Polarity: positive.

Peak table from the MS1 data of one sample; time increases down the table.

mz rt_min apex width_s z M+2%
111.991 3.69 1.1e1 5 - -
565.130 3.69 6.1e0 5 - -
147.047 3.70 2.6e1 4 - -
155.005 3.71 3.7e1 8 - -
437.201 3.72 3.6e1 3 - -
128.954 3.73 3.2e1 5 - -
143.958 3.75 1.0e1 4 - -
185.988 3.76 1.7e1 4 - -
112.020 3.77 1.7e1 3 - -
338.552 3.78 4.3e1 5 1 -
288.028 3.78 6.1e0 4 - -
1183.267 3.79 2.8e1 4 - -
1744.432 3.79 2.8e1 3 - -
1164.321 3.79 2.4e1 3 - -
683.072 3.79 1.9e1 4 - -
604.126 3.79 1.7e1 7 - -
924.648 3.80 2.4e1 6 - -
610.114 3.80 1.8e1 5 - -
679.092 3.80 1.0e1 3 - -
694.100 3.80 7.1e0 5 - -
111.992 3.80 6.2e0 4 - -
407.177 3.81 2.3e1 6 - -
607.104 3.81 2.0e1 6 - -
318.213 3.81 1.3e1 3 - -
142.965 3.81 9.1e0 6 - -
459.091 3.81 8.1e0 3 - -
1199.212 3.81 7.1e0 2 - -
630.147 3.81 7.1e0 4 - -
110.019 3.81 7.1e0 3 - -
925.125 3.82 1.6e1 5 - -
207.071 3.82 1.5e1 3 - -
110.023 3.82 9.3e0 5 - -
158.962 3.83 4.6e1 10 - -
111.021 3.84 3.1e1 38 - -
182.990 3.84 2.3e1 2 - -
130.967 3.85 2.8e1 15 - -
583.830 3.85 2.5e1 5 - -
431.277 3.85 9.1e0 4 - -
409.188 3.86 4.2e1 3 - -
318.040 3.86 2.3e1 7 - -
102.091 3.86 1.9e1 4 - -
143.962 3.86 1.0e1 5 - -
620.115 3.86 8.1e0 6 - -
601.095 3.87 1.7e1 2 - -
159.969 3.87 6.1e0 6 - -
207.141 3.88 2.5e1 2 - -
599.612 3.88 1.5e1 4 - -
592.123 3.89 1.7e1 3 - -
566.798 3.89 1.6e1 4 - -
569.141 3.89 1.2e1 4 - -
407.170 3.90 1.3e1 5 - -
339.115 3.90 6.1e0 4 - -
169.049 3.91 1.5e1 4 - -
1230.250 3.91 7.1e0 4 - -
1276.225 3.92 4.5e1 4 - -
666.071 3.92 4.1e1 4 - -
773.212 3.92 1.3e1 4 - -
627.143 3.92 4.6e1 4 - -
633.144 3.92 4.2e1 4 - -
667.083 3.92 3.6e1 4 - -
333.043 3.93 2.4e1 4 - -
349.134 3.94 1.2e1 4 - -
111.984 3.94 1.0e1 2 - -
111.019 3.95 2.4e1 13 - -
182.988 3.95 1.6e1 4 - -
757.219 3.96 4.7e1 4 - -
112.018 3.96 1.0e1 3 - -
201.014 3.97 1.8e1 4 - -
130.972 3.98 3.0e1 11 - -
155.000 3.98 2.9e1 4 - -
432.006 3.99 8.1e0 3 - -
114.974 4.00 1.4e1 6 - -
147.049 4.00 8.2e0 7 - -
159.966 4.01 1.0e1 4 - -
112.020 4.02 1.4e1 5 - -
110.020 4.03 1.2e1 5 - -
100.506 4.03 6.1e0 6 - -
155.006 4.03 2.8e1 8 - -
1748.363 4.05 3.2e1 3 - -
310.043 4.05 1.2e1 4 - -
184.983 4.05 7.1e0 5 - -
1521.290 4.06 3.5e1 3 - -
728.208 4.08 2.0e1 4 - -
293.076 4.08 4.3e1 3 - -
1406.173 4.08 3.3e1 3 - -
612.160 4.10 3.9e1 7 - -
844.090 4.10 8.1e0 4 - -
177.059 4.12 6.1e0 4 - -
757.196 4.13 1.7e1 4 - -
110.026 4.14 8.1e0 5 - -
610.270 4.15 4.4e1 5 - -
592.610 4.15 2.5e1 3 - -
603.116 4.15 2.3e1 2 - -
445.113 4.15 1.9e1 4 - -
1151.249 4.15 1.8e1 5 - -
1184.222 4.16 2.4e1 3 - -
102.095 4.19 2.7e1 10 - -
551.131 4.19 1.9e1 5 - -
159.107 4.19 2.9e1 7 - -
142.969 4.19 7.1e0 7 - -
145.943 4.20 1.3e1 4 - -
111.990 4.21 1.1e1 5 - -
112.965 4.21 7.7e0 5 - -
143.967 4.21 7.1e0 4 - -
100.509 4.22 9.1e0 6 - -
610.262 4.23 3.6e1 4 - -
155.005 4.23 2.7e1 3 - -
612.157 4.25 2.0e1 6 - -
169.981 4.25 1.2e1 5 - -
114.969 4.25 9.1e0 2 - -
488.104 4.25 6.1e0 4 - -
186.962 4.26 2.4e1 4 - -
110.019 4.26 1.3e1 5 - -
449.116 4.27 4.6e1 4 1 -
618.162 4.27 1.7e1 4 - -
594.144 4.29 2.5e1 4 - -
946.161 4.29 1.3e1 3 - -
151.043 4.29 1.3e1 6 - -
613.162 4.29 6.4e0 3 - -
536.233 4.30 4.5e1 3 - -
690.101 4.30 1.3e1 3 - -
112.016 4.30 1.2e1 3 - -
518.233 4.30 1.0e1 4 - -
918.336 4.30 7.5e0 6 - -
139.964 4.31 7.1e0 11 - -
139.990 4.31 5.5e0 3 - -
593.153 4.33 1.9e1 4 - -
185.991 4.33 1.9e1 4 - -
112.961 4.33 1.0e1 7 - -
114.977 4.34 5.1e0 5 - -
611.172 4.35 4.6e1 4 - -
155.004 4.35 3.1e1 4 - -
111.021 4.35 3.1e1 13 - -
302.212 4.36 8.1e0 3 - -
239.129 4.36 2.5e1 3 - -
597.176 4.38 4.4e1 3 - -
406.063 4.38 3.1e1 3 - -
182.982 4.38 1.6e1 6 - -
158.001 4.38 1.1e1 4 - -
155.007 4.39 3.6e1 3 - -
406.556 4.39 1.2e1 2 - -
202.094 4.40 1.4e1 4 - -
538.237 4.40 8.1e0 3 - -
803.190 4.41 2.2e1 4 - -
665.075 4.41 1.8e1 4 - -
1575.407 4.41 1.7e1 3 - -
657.167 4.41 1.6e1 3 - -
840.120 4.42 4.7e1 3 - -
1465.286 4.42 4.6e1 3 - -
647.169 4.42 4.4e1 4 - -
820.211 4.42 3.7e1 3 - -
219.105 4.42 3.4e1 4 - -
651.633 4.42 2.4e1 3 - -
734.151 4.42 7.1e0 3 - -
177.069 4.43 1.2e1 4 - -
184.983 4.43 6.1e0 5 - -
804.214 4.44 1.0e1 6 - -
577.150 4.45 1.9e1 3 - -
139.970 4.46 1.1e1 5 - -
565.157 4.47 3.4e1 7 - -
611.160 4.47 3.4e1 4 - -
201.010 4.48 2.1e1 4 - -
155.003 4.49 4.4e1 5 - -
185.986 4.49 1.6e1 4 - -
115.968 4.50 1.3e1 6 - -
111.984 4.51 1.3e1 3 - -
115.963 4.52 8.1e0 4 - -
667.142 4.53 9.1e0 3 - -
358.305 4.54 2.1e1 3 - -
117.932 4.54 7.1e0 6 - -
577.154 4.55 2.5e1 5 - -
128.958 4.57 4.5e1 5 - -
185.989 4.57 1.8e1 12 - -
100.512 4.57 1.2e1 19 - -
112.018 4.58 1.8e1 14 - -
110.020 4.58 1.2e1 7 - -
788.212 4.59 4.7e1 4 - -
114.972 4.59 1.5e1 8 - -
143.121 4.59 6.1e0 3 - -
201.015 4.60 3.1e1 9 - -
169.985 4.61 1.1e1 6 - -
107.073 4.62 1.3e1 4 - -
102.094 4.63 2.4e1 20 - -
607.164 4.63 6.1e0 4 - -
539.235 4.64 2.6e1 3 - -
543.186 4.65 3.2e1 2 - -
359.158 4.65 1.5e1 3 - -
544.094 4.65 1.2e1 4 - -
142.969 4.65 1.1e1 3 - -
759.198 4.66 4.7e1 4 - -
137.059 4.67 1.4e1 4 - -
139.962 4.67 7.6e0 9 - -
111.021 4.68 4.2e1 38 - -
667.179 4.69 1.4e1 2 - -
584.243 4.70 1.2e1 3 - -
177.063 4.71 9.1e0 4 - -
579.126 4.72 8.1e0 5 - -
544.065 4.73 4.5e1 3 - -
831.241 4.73 4.3e1 3 1 -
114.976 4.73 8.1e0 2 - -
